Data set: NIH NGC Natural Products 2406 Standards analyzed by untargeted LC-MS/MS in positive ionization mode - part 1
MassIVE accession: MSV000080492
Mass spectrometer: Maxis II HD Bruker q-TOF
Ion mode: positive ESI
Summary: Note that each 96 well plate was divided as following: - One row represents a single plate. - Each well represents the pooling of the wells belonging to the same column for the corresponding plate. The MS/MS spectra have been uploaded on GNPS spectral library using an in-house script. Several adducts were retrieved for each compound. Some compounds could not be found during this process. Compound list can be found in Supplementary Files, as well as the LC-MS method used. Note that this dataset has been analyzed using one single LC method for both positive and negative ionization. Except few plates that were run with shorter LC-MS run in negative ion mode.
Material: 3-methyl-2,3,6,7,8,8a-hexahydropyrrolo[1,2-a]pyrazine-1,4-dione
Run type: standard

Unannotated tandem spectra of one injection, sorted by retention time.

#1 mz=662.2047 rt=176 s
[
- 263.0704	56
- 277.0853	191
- 278.0827	34
- 281.0812	83
- 287.0757	21
- 305.0803	999
- 306.0811	164
- 323.0916	960
- 324.0956	153
]

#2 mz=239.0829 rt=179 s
[
- 105.0461	101
- 118.9840	84
- 120.0448	47
- 121.0416	61
- 128.0579	108
- 130.0379	77
- 139.9740	71
- 171.0574	225
- 178.9566	55
- 179.0607	999
- 180.0574	116
- 197.0653	47
- 207.0545	502
- 225.0693	218
]

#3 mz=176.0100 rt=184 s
[
- 77.9894	52
- 86.0039	474
- 86.9819	57
- 86.9942	98
- 94.9712	33
- 95.0087	999
- 95.9695	58
- 95.9997	178
- 97.9977	95
- 99.0037	62
- 102.9561	93
- 104.0149	598
- 105.0113	70
- 107.0025	71
- 115.9749	55
- 116.0058	648
- 116.9940	72
- 125.0114	219
- 128.0120	36
- 146.0056	229
]

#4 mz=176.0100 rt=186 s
[
- 77.0003	62
- 77.9769	37
- 78.0130	25
- 86.0043	384
- 86.9903	58
- 87.9952	53
- 88.9346	30
- 95.0091	999
- 96.9984	72
- 97.9954	32
- 102.1142	33
- 104.0137	425
- 105.0175	23
- 106.9891	50
- 107.0053	68
- 107.9909	31
- 109.0102	55
- 116.0068	497
- 116.9916	42
- 117.0744	26
- 118.9464	20
- 125.0084	130
- 136.9535	46
- 145.9828	53
- 146.0075	58
]

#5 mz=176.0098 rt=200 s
[
- 76.9944	88
- 86.0023	347
- 86.9932	153
- 87.9984	105
- 88.1210	55
- 94.1127	52
- 95.0100	999
- 95.9988	68
- 97.0006	120
- 100.9817	74
- 104.0144	602
- 106.9991	58
- 108.0055	48
- 116.0047	410
- 117.9974	40
- 118.0322	56
- 118.9359	32
- 118.9921	56
- 124.9145	57
- 125.0113	57
- 129.0082	61
- 130.0973	106
- 137.0020	48
- 137.0378	44
- 146.0079	49
- 154.9637	49
]

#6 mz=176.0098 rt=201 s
[
- 79.0238	26
- 81.9963	50
- 86.0025	285
- 87.9899	47
- 95.0094	999
- 96.0087	124
- 97.0013	51
- 98.9860	42
- 102.9538	36
- 104.0148	839
- 108.0011	36
- 109.9857	40
- 116.0062	302
- 116.9898	38
- 125.0090	127
- 137.9313	27
- 143.1361	54
- 146.0084	118
]

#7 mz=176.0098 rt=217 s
[
- 85.0938	90
- 85.9859	80
- 86.0024	45
- 86.0882	77
- 86.9981	104
- 87.9984	87
- 95.0085	966
- 95.1138	77
- 95.9975	61
- 99.9360	32
- 102.9962	75
- 104.0151	999
- 107.0021	142
- 116.0058	387
- 118.0009	81
- 118.9448	45
- 125.0122	92
- 146.0093	348
]

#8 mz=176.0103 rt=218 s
[
- 76.9978	54
- 86.0027	363
- 86.1052	53
- 86.9920	200
- 95.0084	999
- 95.0582	32
- 95.1134	52
- 95.9989	210
- 99.0077	59
- 104.0142	805
- 107.0037	115
- 116.0040	474
- 117.9996	62
- 125.0112	195
- 138.9684	24
- 146.0107	129
]

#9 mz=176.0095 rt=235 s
[
- 71.0064	68
- 76.9968	47
- 86.0026	80
- 86.9924	71
- 95.0094	999
- 95.0739	73
- 95.9987	88
- 97.9924	69
- 104.0126	150
- 105.0119	94
- 116.0046	196
- 125.0106	119
- 139.9507	86
- 145.9915	83
]

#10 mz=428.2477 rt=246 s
[
- 85.1016	138
- 87.0409	213
- 88.0518	146
- 91.0559	999
- 103.0390	801
- 105.0700	432
- 112.8823	245
- 121.0652	387
- 123.0429	141
- 133.0878	136
- 135.0830	335
- 153.0963	132
- 175.0415	203
- 179.0800	138
- 179.1101	219
- 183.1053	155
- 197.0901	133
- 221.1173	608
- 225.0914	309
- 227.1096	764
- 239.1292	340
- 253.0882	972
- 259.1975	152
- 285.1277	229
- 286.1431	170
- 351.2220	149
- 375.1925	582
- 393.2151	644
]

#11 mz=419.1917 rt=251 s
[
- 79.0205	28
- 91.0549	372
- 92.0592	25
- 179.0863	32
- 189.0566	22
- 207.0823	22
- 209.0946	38
- 237.0925	21
- 267.1023	999
- 268.1075	141
- 285.1147	101
- 323.1668	231
- 324.1674	35
]

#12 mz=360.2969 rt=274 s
[
- 71.0865	48
- 79.0198	999
- 79.0535	49
- 96.0612	44
- 97.1028	34
- 98.0685	70
- 100.0752	38
- 111.0780	50
- 111.1189	108
- 115.1102	31
- 115.1321	38
- 125.0947	54
- 128.1161	40
- 135.1149	65
- 139.1083	27
- 149.1305	139
- 163.1508	83
- 167.1450	41
- 178.1598	40
- 179.0814	29
- 195.1711	38
- 196.2122	30
- 247.2411	119
- 265.2509	121
- 266.2267	37
- 282.2798	575
- 283.2860	37
- 299.0180	47
]

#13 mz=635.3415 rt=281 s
[
- 91.0543	123
- 189.0545	27
- 237.0904	27
- 240.1087	28
- 255.1015	20
- 267.1016	999
- 268.1042	175
- 285.1104	58
- 493.2036	30
- 617.3217	101
]

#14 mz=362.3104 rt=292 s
[
- 79.0207	447
- 79.0921	20
- 103.0935	21
- 107.0894	23
- 158.8178	27
- 203.9878	29
- 280.8690	23
- 284.2962	999
- 285.2979	138
- 298.8816	25
]

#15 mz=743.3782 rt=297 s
[
- 91.0550	370
- 149.0570	27
- 197.0948	52
- 211.0838	27
- 213.0955	32
- 225.0916	29
- 239.1057	58
- 241.0783	51
- 253.0867	999
- 254.0896	270
- 267.1025	691
- 268.1075	136
- 270.1411	30
- 280.0832	34
- 289.1201	31
- 295.1330	36
- 297.0957	55
- 300.1208	30
- 321.1506	46
- 323.1640	429
- 324.1740	127
- 351.1277	28
- 376.1232	32
- 377.2124	616
- 378.2174	250
- 619.2662	27
- 635.2691	29
- 743.3785	69
]

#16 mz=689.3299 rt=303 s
[
- 91.0542	152
- 105.0709	29
- 179.0844	22
- 189.0556	60
- 209.0930	25
- 237.0920	21
- 239.1088	37
- 267.1020	999
- 268.1042	158
- 269.1122	24
- 285.1108	20
- 289.1257	41
- 323.1646	728
- 324.1669	180
- 367.1778	50
- 633.2725	21
- 689.3304	85
]

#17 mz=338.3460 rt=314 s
[
- 83.0841	72
- 86.0612	82
- 88.0761	63
- 95.0664	80
- 95.0851	142
- 97.1001	63
- 109.1030	64
- 114.0916	198
- 121.1033	216
- 124.1123	97
- 128.1064	236
- 129.0183	87
- 135.1155	118
- 137.1338	98
- 138.1358	64
- 153.0188	71
- 153.1299	211
- 163.1494	65
- 173.1301	98
- 181.1612	120
- 198.1888	59
- 226.2136	106
- 254.2503	65
- 271.0584	306
- 303.3065	195
- 304.3095	105
- 321.3201	186
- 338.3444	999
]

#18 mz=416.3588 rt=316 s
[
- 79.0211	999
- 80.0160	39
- 83.0817	65
- 86.0600	35
- 95.0537	31
- 95.0836	76
- 97.1011	48
- 100.0735	68
- 101.0822	44
- 111.1135	72
- 114.0973	42
- 121.1016	52
- 128.1101	46
- 135.1191	41
- 149.1364	60
- 164.1530	37
- 170.1570	51
- 181.1610	29
- 212.2023	44
- 221.2322	36
- 227.2489	56
- 269.2454	37
- 303.3033	180
- 320.3270	50
- 321.3085	93
- 337.3091	37
- 338.3435	878
- 339.3486	126
]

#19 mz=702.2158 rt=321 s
[
- 73.0473	208
- 91.0570	370
- 149.0446	208
- 167.0566	390
- 223.0619	460
- 224.0671	143
- 225.0435	541
- 226.0433	105
- 227.0498	94
- 239.0928	98
- 266.9918	111
- 281.0504	100
- 283.0359	106
- 285.0111	493
- 286.0070	189
- 297.0821	200
- 299.0622	999
- 301.0576	152
- 342.9920	108
- 355.0716	790
- 356.0703	207
- 359.0291	400
- 360.0276	99
- 371.1064	576
- 372.1003	116
- 429.0909	350
- 430.0843	96
- 445.1185	236
]

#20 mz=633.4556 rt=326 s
[
- 81.0658	60
- 93.0731	107
- 95.0882	90
- 121.1017	112
- 135.1174	54
- 145.0671	98
- 149.0560	61
- 173.0653	64
- 201.0538	206
- 203.0707	174
- 211.0763	78
- 213.0525	62
- 213.0943	61
- 241.0975	52
- 253.1196	129
- 263.0954	52
- 267.1056	102
- 269.1144	87
- 279.1068	58
- 299.1150	80
- 313.1025	93
- 327.1228	121
- 371.1814	79
- 439.2502	999
- 440.2594	153
- 465.2680	91
- 544.1883	53
- 633.4589	811
]

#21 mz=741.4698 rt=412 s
[
- 91.0552	30
- 251.0403	39
- 252.0567	20
- 307.1041	70
- 327.0768	170
- 328.0866	33
- 383.1412	228
- 384.1452	41
- 439.0929	21
- 439.1333	38
- 439.2040	561
- 440.2047	50
- 441.2044	48
- 460.8614	22
- 495.2680	855
- 496.1962	22
- 496.2663	218
- 551.3268	419
- 552.3304	114
- 553.3483	29
- 607.3910	641
- 608.3908	88
- 663.3823	26
- 663.4549	999
- 664.4600	190
- 665.4697	43
- 685.4269	46
]

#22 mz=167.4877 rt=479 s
[
- 70.9582	108
- 84.9595	129
- 86.9895	137
- 87.0208	349
- 91.9852	434
- 99.0097	244
- 100.0033	999
- 101.9819	291
- 101.9975	779
- 104.9019	134
- 108.0168	262
- 109.0087	556
- 111.0046	354
- 131.0078	175
- 133.9890	174
- 136.9242	304
- 138.0201	213
- 138.9911	419
- 148.9384	217
- 151.9916	160
- 152.9279	172
- 155.0202	165
- 155.9536	315
- 156.0255	138
- 157.9471	104
- 159.0127	191
- 165.9550	157
]

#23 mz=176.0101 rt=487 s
[
- 77.9879	89
- 84.0607	49
- 85.8905	39
- 86.0051	268
- 86.1188	40
- 86.9874	34
- 87.9992	88
- 95.0099	999
- 96.0018	145
- 103.9899	65
- 104.0135	249
- 104.9467	33
- 106.9998	98
- 107.9898	34
- 109.0075	35
- 109.9892	80
- 111.9329	33
- 116.0079	298
- 118.0304	50
- 120.9546	21
- 125.0113	128
]

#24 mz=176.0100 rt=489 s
[
- 77.9906	49
- 84.9186	27
- 86.0032	211
- 86.9928	81
- 95.0106	999
- 96.0004	129
- 102.9504	37
- 104.0157	360
- 116.0067	368
- 117.0042	29
- 117.9249	28
- 120.9581	32
- 125.0130	72
- 146.0120	125
- 154.9701	36
- 156.9855	64
]

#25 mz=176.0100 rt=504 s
[
- 73.9912	44
- 77.9882	44
- 86.0027	220
- 86.9914	119
- 94.9516	52
- 95.0089	999
- 95.0777	36
- 95.9964	43
- 99.0081	40
- 104.0140	260
- 105.0182	50
- 115.8911	83
- 116.0031	49
- 117.0048	33
- 125.0124	62
- 146.0013	32
]

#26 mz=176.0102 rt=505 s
[
- 76.9957	117
- 79.0191	101
- 80.1049	149
- 86.0042	431
- 86.9832	67
- 95.0093	999
- 95.9992	127
- 99.9886	103
- 104.0142	593
- 105.0117	85
- 107.0024	106
- 116.0070	365
- 126.0081	81
- 134.9775	48
- 137.0024	116
- 146.0069	73
]
